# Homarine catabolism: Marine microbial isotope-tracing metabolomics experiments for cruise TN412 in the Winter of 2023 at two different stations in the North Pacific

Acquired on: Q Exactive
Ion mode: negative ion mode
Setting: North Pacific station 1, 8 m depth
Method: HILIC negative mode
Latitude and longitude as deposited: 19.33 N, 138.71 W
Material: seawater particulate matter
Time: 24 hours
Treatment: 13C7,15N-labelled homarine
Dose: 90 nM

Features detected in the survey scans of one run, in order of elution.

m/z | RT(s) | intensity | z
171.102 | 122 | 1.5e5 | -
325.185 | 122 | 3.4e4 | -
112.984 | 123 | 8.0e4 | -
123.055 | 123 | 4.8e4 | -
473.283 | 124 | 5.1e4 | -
101.982 | 125 | 2.7e4 | -
227.092 | 126 | 8.5e4 | -
268.925 | 126 | 3.0e4 | -
239.113 | 127 | 2.9e4 | -
193.108 | 128 | 1.3e5 | -
300.182 | 128 | 1.2e5 | -
105.055 | 128 | 7.1e4 | -
255.088 | 128 | 4.3e4 | -
224.985 | 129 | 1.9e5 | -
154.087 | 129 | 8.8e4 | -
96.008 | 129 | 4.8e4 | -
212.875 | 129 | 4.5e4 | -
103.998 | 129 | 4.1e4 | -
199.007 | 130 | 1.8e5 | -
138.019 | 130 | 9.1e4 | -
137.023 | 130 | 8.9e4 | -
87.008 | 130 | 3.5e4 | -
129.055 | 131 | 7.8e4 | -
180.033 | 131 | 5.7e4 | -
244.906 | 131 | 3.6e4 | -
375.130 | 132 | 9.5e4 | -
225.161 | 132 | 7.6e4 | -
93.000 | 132 | 7.0e4 | -
80.916 | 132 | 4.7e4 | -
74.990 | 133 | 2.4e5 | -
305.124 | 133 | 1.4e5 | -
92.020 | 133 | 1.0e5 | -
283.119 | 133 | 9.3e4 | -
61.027 | 133 | 8.9e4 | -
183.102 | 133 | 8.0e4 | -
360.240 | 133 | 7.4e4 | -
111.055 | 133 | 6.1e4 | -
165.040 | 133 | 2.3e4 | -
131.070 | 134 | 2.0e5 | -
157.086 | 134 | 1.3e5 | -
379.116 | 134 | 1.0e5 | -
171.067 | 134 | 7.3e4 | -
163.062 | 134 | 6.2e4 | -
241.072 | 134 | 6.1e4 | -
124.039 | 134 | 3.2e4 | -
199.061 | 135 | 1.2e5 | -
207.102 | 135 | 1.2e5 | -
208.110 | 135 | 1.1e5 | -
143.070 | 135 | 1.0e5 | -
169.086 | 135 | 6.7e4 | -
122.071 | 135 | 6.4e4 | -
187.061 | 135 | 3.7e4 | -
159.102 | 135 | 3.0e4 | -
98.955 | 136 | 7.0e4 | -
135.970 | 136 | 5.8e4 | -
85.028 | 137 | 1.6e5 | -
71.013 | 137 | 3.9e4 | -
122.035 | 137 | 3.6e4 | -
101.023 | 137 | 2.8e4 | -
132.056 | 138 | 1.7e5 | -
159.067 | 138 | 5.5e4 | -
94.992 | 138 | 4.6e4 | -
95.975 | 138 | 4.3e4 | -
72.008 | 138 | 4.3e4 | -
78.918 | 138 | 4.2e4 | -
102.055 | 139 | 1.0e5 | -
88.987 | 140 | 1.3e5 | -
265.130 | 140 | 7.8e4 | -
91.029 | 141 | 2.5e5 | -
82.040 | 141 | 1.7e5 | -
82.029 | 141 | 1.2e5 | -
105.045 | 141 | 1.1e5 | -
145.051 | 141 | 1.0e5 | -
121.051 | 141 | 9.5e4 | -
65.997 | 141 | 8.8e4 | -
150.066 | 141 | 8.8e4 | -
123.055 | 141 | 8.7e4 | -
81.045 | 141 | 8.3e4 | -
209.045 | 141 | 8.1e4 | -
136.051 | 141 | 7.9e4 | -
133.051 | 141 | 7.2e4 | -
134.035 | 141 | 7.0e4 | -
95.024 | 141 | 6.7e4 | -
148.051 | 141 | 6.5e4 | -
124.050 | 141 | 6.0e4 | -
162.067 | 141 | 5.5e4 | -
90.970 | 141 | 5.4e4 | -
72.992 | 141 | 4.0e4 | -
173.082 | 141 | 3.1e4 | -
239.113 | 141 | 2.8e4 | -
244.906 | 142 | 3.8e4 | -
120.056 | 143 | 1.3e5 | -
130.040 | 143 | 7.3e4 | -
118.040 | 143 | 7.1e4 | -
417.976 | 143 | 4.6e4 | -
118.926 | 143 | 3.9e4 | -
175.062 | 143 | 3.2e4 | -
347.886 | 144 | 6.8e4 | -
212.876 | 144 | 4.1e4 | -
211.278 | 144 | 3.8e4 | -
350.870 | 144 | 3.9e4 | -
367.882 | 145 | 5.0e4 | -
145.970 | 145 | 2.8e4 | -
612.798 | 146 | 6.0e4 | -
194.906 | 146 | 4.5e4 | -
313.910 | 146 | 3.4e4 | -
272.019 | 151 | 6.3e4 | -
87.008 | 153 | 4.8e4 | -
101.980 | 153 | 4.1e4 | -
88.039 | 154 | 1.3e5 | -
339.905 | 154 | 5.8e4 | -
184.967 | 154 | 3.5e4 | -
116.933 | 154 | 3.4e4 | -
115.003 | 155 | 3.6e4 | -
158.007 | 155 | 2.8e5 | -
210.059 | 155 | 1.9e5 | -
92.049 | 156 | 1.4e5 | -
61.027 | 156 | 7.7e4 | -
115.039 | 156 | 5.1e4 | -
61.002 | 157 | 2.2e5 | -
141.000 | 157 | 1.3e5 | -
82.040 | 159 | 1.7e5 | -
239.113 | 159 | 3.3e4 | -
123.994 | 159 | 3.1e4 | -
105.045 | 160 | 2.0e5 | -
145.051 | 160 | 2.0e5 | -
120.056 | 160 | 1.8e5 | -
130.040 | 160 | 1.3e5 | -
121.051 | 160 | 1.3e5 | -
131.035 | 160 | 1.2e5 | -
114.935 | 160 | 7.7e4 | -
171.138 | 160 | 6.4e4 | -
212.133 | 160 | 5.4e4 | -
311.169 | 160 | 4.3e4 | -
256.236 | 161 | 1.2e5 | -
235.121 | 161 | 1.1e5 | -
94.029 | 161 | 7.0e4 | -
212.017 | 161 | 6.2e4 | -
164.899 | 162 | 6.5e4 | -
283.638 | 162 | 5.6e4 | -
473.283 | 162 | 5.3e4 | -
135.044 | 163 | 1.5e5 | -
162.902 | 163 | 7.1e4 | -
157.086 | 163 | 4.9e4 | -
61.005 | 163 | 4.8e4 | -
123.055 | 165 | 1.0e5 | -
325.185 | 165 | 3.5e4 | -
82.029 | 166 | 1.0e5 | -
101.980 | 166 | 3.8e4 | -
99.019 | 166 | 4.9e4 | -
214.080 | 168 | 2.0e5 | -
170.996 | 168 | 5.4e4 | -
244.906 | 168 | 3.6e4 | -
61.002 | 169 | 2.2e5 | -
212.131 | 171 | 5.6e4 | -
99.925 | 171 | 4.3e4 | -
226.997 | 172 | 3.8e4 | -
151.039 | 173 | 4.1e4 | -
132.056 | 174 | 2.3e5 | -
92.024 | 174 | 1.7e5 | -
120.056 | 174 | 1.5e5 | -
133.051 | 174 | 1.2e5 | -
123.055 | 174 | 1.0e5 | -
163.062 | 174 | 1.0e5 | -
111.055 | 174 | 1.0e5 | -
122.035 | 174 | 9.5e4 | -
134.035 | 174 | 8.9e4 | -
150.066 | 174 | 8.5e4 | -
148.051 | 174 | 8.0e4 | -
95.024 | 174 | 7.5e4 | -
96.056 | 174 | 6.8e4 | -
107.024 | 174 | 6.5e4 | -
121.040 | 174 | 6.4e4 | -
159.067 | 174 | 6.4e4 | -
144.056 | 174 | 6.0e4 | -
147.067 | 174 | 5.5e4 | -
108.056 | 174 | 4.7e4 | -
135.067 | 174 | 3.9e4 | -
94.029 | 174 | 3.6e4 | -
90.009 | 174 | 3.6e4 | -
118.040 | 175 | 7.0e4 | -
154.998 | 175 | 5.1e4 | -
124.051 | 175 | 5.0e4 | -
162.067 | 175 | 4.1e4 | -
95.975 | 176 | 5.3e4 | -
138.066 | 176 | 3.9e4 | -
109.010 | 177 | 5.5e4 | -
114.935 | 178 | 1.4e5 | -
96.976 | 178 | 5.0e4 | -
79.956 | 179 | 3.5e4 | -
112.984 | 179 | 2.9e4 | -
337.906 | 180 | 1.6e5 | -
417.976 | 180 | 3.3e4 | -
61.027 | 181 | 8.8e4 | -
109.941 | 181 | 3.4e4 | -
152.985 | 181 | 3.0e4 | -
101.980 | 182 | 4.5e4 | -
100.039 | 182 | 4.3e4 | -
87.008 | 182 | 3.7e4 | -
226.993 | 182 | 3.3e4 | -
71.013 | 182 | 3.1e4 | -
93.017 | 182 | 2.7e4 | -
61.017 | 183 | 9.4e4 | -
61.115 | 184 | 1.8e5 | -
103.998 | 184 | 5.1e4 | -
211.279 | 184 | 3.7e4 | -
61.027 | 186 | 6.8e4 | -
82.040 | 187 | 2.4e5 | -
120.056 | 187 | 1.4e5 | -
81.045 | 187 | 1.3e5 | -
136.051 | 187 | 9.7e4 | -
124.051 | 187 | 7.2e4 | -
147.067 | 187 | 6.9e4 | -
122.035 | 187 | 6.4e4 | -
99.019 | 187 | 5.5e4 | -
157.051 | 187 | 4.4e4 | -
107.024 | 187 | 4.4e4 | -
99.925 | 187 | 4.0e4 | -
74.024 | 190 | 3.6e4 | -
87.044 | 191 | 2.3e5 | -
125.035 | 191 | 6.9e4 | -
159.067 | 191 | 6.6e4 | -
272.019 | 191 | 5.2e4 | -
61.008 | 191 | 4.7e4 | -
96.056 | 191 | 4.4e4 | -
115.003 | 191 | 3.5e4 | -
124.990 | 192 | 1.1e5 | -
204.913 | 192 | 4.4e4 | -
124.038 | 192 | 2.6e4 | -
222.970 | 193 | 2.2e4 | -
96.959 | 194 | 9.4e4 | -
214.080 | 195 | 1.6e5 | -
226.990 | 195 | 3.4e4 | -
311.169 | 198 | 4.1e4 | -
93.017 | 200 | 2.5e4 | -
82.040 | 200 | 2.5e5 | -
65.013 | 200 | 2.5e5 | -
132.056 | 200 | 2.4e5 | -
92.024 | 200 | 1.8e5 | -
120.056 | 200 | 1.6e5 | -
105.045 | 200 | 1.5e5 | -
81.045 | 200 | 1.4e5 | -
145.051 | 200 | 1.4e5 | -
68.013 | 200 | 1.4e5 | -
82.029 | 200 | 1.3e5 | -
136.051 | 200 | 1.2e5 | -
130.040 | 200 | 1.1e5 | -
123.055 | 200 | 1.1e5 | -
171.067 | 200 | 1.1e5 | -
65.997 | 200 | 1.0e5 | -
150.066 | 200 | 9.7e4 | -
148.051 | 200 | 9.5e4 | -
147.067 | 200 | 8.3e4 | -
110.035 | 200 | 8.3e4 | -
131.035 | 200 | 7.8e4 | -
157.051 | 200 | 7.3e4 | -
111.019 | 200 | 5.5e4 | -
96.056 | 200 | 5.4e4 | -
250.036 | 200 | 3.1e4 | -
123.992 | 200 | 3.0e4 | -
138.066 | 201 | 7.3e4 | -
114.019 | 201 | 4.9e4 | -
97.040 | 201 | 4.8e4 | -
99.019 | 201 | 4.2e4 | -
124.051 | 201 | 3.9e4 | -
137.035 | 201 | 3.5e4 | -
417.976 | 201 | 2.8e4 | -
184.007 | 203 | 4.1e4 | -
209.045 | 204 | 4.8e4 | -
72.008 | 204 | 4.2e4 | -
127.003 | 205 | 5.3e4 | -
141.000 | 206 | 9.8e4 | -
99.925 | 206 | 3.0e4 | -
61.027 | 209 | 7.5e4 | -
473.283 | 210 | 4.0e4 | -
212.132 | 211 | 5.3e4 | -
148.025 | 211 | 3.2e4 | -
61.027 | 211 | 7.6e4 | -
350.870 | 211 | 2.9e4 | -
121.051 | 212 | 9.8e4 | -
212.134 | 212 | 5.1e4 | -
99.044 | 212 | 2.0e4 | -
79.956 | 215 | 3.1e4 | -
265.130 | 218 | 5.6e4 | -
124.037 | 218 | 3.2e4 | -
222.970 | 218 | 3.1e4 | -
122.071 | 218 | 3.1e4 | -
101.023 | 218 | 2.5e4 | -
130.040 | 220 | 7.5e4 | -
118.040 | 220 | 4.4e4 | -
417.976 | 220 | 3.2e4 | -
82.040 | 222 | 1.5e5 | -
68.013 | 222 | 1.0e5 | -
120.056 | 222 | 7.9e4 | -
124.051 | 222 | 6.4e4 | -
147.067 | 222 | 5.2e4 | -
157.051 | 222 | 3.1e4 | -
150.066 | 223 | 5.0e4 | -
107.024 | 223 | 4.3e4 | -
96.056 | 223 | 3.3e4 | -
122.967 | 224 | 1.9e5 | -
111.019 | 224 | 4.5e4 | -
244.906 | 224 | 3.9e4 | -
148.051 | 224 | 5.8e4 | -
221.155 | 224 | 2.7e4 | -
227.202 | 225 | 4.4e4 | -
61.005 | 226 | 4.5e4 | -
171.067 | 227 | 5.6e4 | -
61.027 | 228 | 6.6e4 | -
196.910 | 228 | 5.0e4 | -
115.003 | 228 | 3.2e4 | -
151.039 | 229 | 3.5e4 | -
129.055 | 230 | 5.3e4 | -
114.935 | 232 | 8.8e4 | -
141.001 | 233 | 1.0e5 | -
61.036 | 233 | 6.9e4 | -
222.970 | 233 | 3.9e4 | -
91.029 | 234 | 2.5e5 | -
65.013 | 234 | 2.3e5 | -
133.991 | 234 | 4.8e4 | -
99.019 | 234 | 4.4e4 | -
61.003 | 235 | 1.3e5 | -
61.115 | 236 | 1.4e5 | -
61.005 | 236 | 5.9e4 | -
82.040 | 237 | 2.5e5 | -
132.056 | 237 | 2.0e5 | -
92.024 | 237 | 1.9e5 | -
214.081 | 237 | 1.8e5 | -
82.029 | 237 | 1.2e5 | -
163.062 | 237 | 1.1e5 | -
130.040 | 237 | 1.0e5 | -
134.035 | 237 | 9.7e4 | -
111.055 | 237 | 8.8e4 | -
150.067 | 237 | 8.1e4 | -
148.051 | 237 | 7.8e4 | -
186.078 | 237 | 7.7e4 | -
107.024 | 237 | 7.0e4 | -
122.035 | 237 | 6.5e4 | -
97.040 | 237 | 4.5e4 | -
124.036 | 237 | 2.5e4 | -
204.913 | 239 | 4.8e4 | -
215.009 | 239 | 4.5e4 | -
100.039 | 239 | 3.4e4 | -
211.278 | 240 | 2.9e4 | -
228.069 | 240 | 2.8e4 | -
61.115 | 241 | 1.2e5 | -
61.017 | 242 | 1.0e5 | -
87.044 | 243 | 2.8e5 | -
311.169 | 243 | 4.7e4 | -
250.037 | 243 | 3.0e4 | -
61.998 | 244 | 1.2e5 | -
173.045 | 244 | 5.2e4 | -
417.975 | 244 | 3.2e4 | -
101.980 | 245 | 4.0e4 | -
136.990 | 245 | 3.9e4 | -
61.027 | 246 | 7.3e4 | -
80.916 | 248 | 4.3e4 | -
107.035 | 250 | 2.7e5 | -
109.040 | 250 | 2.5e5 | -
82.040 | 250 | 1.9e5 | -
92.024 | 250 | 1.4e5 | -
120.056 | 250 | 1.1e5 | -
130.040 | 250 | 7.4e4 | -
159.067 | 250 | 6.1e4 | -
377.983 | 250 | 6.0e4 | -
96.056 | 250 | 5.4e4 | -
122.035 | 250 | 4.4e4 | -
212.876 | 250 | 3.8e4 | -
173.082 | 250 | 3.4e4 | -
145.051 | 251 | 1.2e5 | -
137.035 | 251 | 9.3e4 | -
97.040 | 251 | 4.5e4 | -
233.067 | 251 | 4.2e4 | -
124.033 | 252 | 2.7e4 | -
226.976 | 253 | 3.6e4 | -
65.013 | 254 | 2.3e5 | -
68.013 | 254 | 1.6e5 | -
65.997 | 254 | 1.1e5 | -
133.051 | 254 | 9.2e4 | -
111.055 | 254 | 8.7e4 | -
99.019 | 254 | 5.2e4 | -
239.113 | 256 | 4.3e4 | -
249.047 | 256 | 2.6e4 | -
88.039 | 257 | 3.3e4 | -
61.115 | 258 | 1.6e5 | -
221.154 | 258 | 3.9e4 | -
132.056 | 259 | 2.6e5 | -
136.051 | 259 | 9.1e4 | -
238.128 | 259 | 5.9e4 | -
107.024 | 259 | 5.0e4 | -
239.107 | 259 | 3.2e4 | -
95.975 | 260 | 5.0e4 | -
212.875 | 260 | 3.8e4 | -
145.051 | 261 | 1.0e5 | -
473.283 | 261 | 5.2e4 | -
79.956 | 261 | 3.8e4 | -
82.040 | 262 | 2.1e5 | -
82.029 | 262 | 1.1e5 | -
66.008 | 262 | 8.3e4 | -
148.051 | 262 | 7.7e4 | -
